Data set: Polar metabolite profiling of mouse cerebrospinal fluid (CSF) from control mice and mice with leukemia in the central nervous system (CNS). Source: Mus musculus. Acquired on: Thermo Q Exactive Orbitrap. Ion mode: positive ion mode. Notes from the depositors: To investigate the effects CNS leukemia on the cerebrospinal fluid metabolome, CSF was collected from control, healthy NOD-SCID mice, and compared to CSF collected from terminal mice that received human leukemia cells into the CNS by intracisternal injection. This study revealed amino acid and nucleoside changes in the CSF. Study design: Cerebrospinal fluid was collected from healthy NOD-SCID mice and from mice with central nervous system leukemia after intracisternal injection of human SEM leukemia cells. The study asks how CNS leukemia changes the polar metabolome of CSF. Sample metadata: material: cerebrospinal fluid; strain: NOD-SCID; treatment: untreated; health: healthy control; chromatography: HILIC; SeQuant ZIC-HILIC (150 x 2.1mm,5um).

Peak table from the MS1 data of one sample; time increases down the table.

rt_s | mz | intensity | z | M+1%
146 | 153.091 | 4.2e5 | - | -
148 | 221.092 | 3.0e6 | - | -
148 | 151.031 | 2.9e6 | - | -
148 | 327.127 | 1.8e6 | - | -
148 | 139.086 | 1.8e6 | - | -
148 | 414.234 | 1.5e6 | - | -
148 | 173.128 | 1.3e6 | - | -
148 | 326.134 | 1.2e6 | - | -
148 | 184.108 | 1.2e6 | - | -
148 | 284.196 | 1.1e6 | - | -
148 | 283.029 | 1.0e6 | - | -
148 | 153.028 | 9.6e5 | - | -
148 | 117.070 | 7.2e5 | - | -
148 | 229.227 | 6.5e5 | - | -
148 | 227.175 | 5.4e5 | - | -
148 | 679.270 | 5.1e5 | - | -
148 | 244.165 | 4.7e5 | - | -
148 | 90.055 | 4.6e5 | - | -
148 | 445.264 | 4.6e5 | - | -
148 | 472.194 | 4.4e5 | - | -
148 | 363.187 | 3.8e5 | - | -
149 | 214.107 | 1.7e6 | - | -
149 | 195.076 | 1.7e6 | - | -
149 | 341.140 | 1.7e6 | - | -
149 | 124.076 | 1.2e6 | - | -
149 | 120.068 | 1.2e6 | - | -
149 | 168.078 | 1.1e6 | - | -
149 | 241.076 | 9.5e5 | - | -
149 | 201.098 | 6.5e5 | - | -
149 | 191.081 | 5.6e5 | - | -
149 | 169.133 | 4.3e5 | - | -
149 | 392.287 | 4.2e5 | - | -
149 | 135.055 | 3.6e5 | - | -
149 | 485.271 | 3.4e5 | - | -
149 | 417.242 | 3.4e5 | - | -
151 | 226.118 | 1.7e6 | - | -
151 | 167.089 | 1.5e6 | - | -
151 | 167.074 | 1.4e6 | - | -
151 | 613.231 | 7.5e5 | - | -
151 | 167.091 | 6.5e5 | - | -
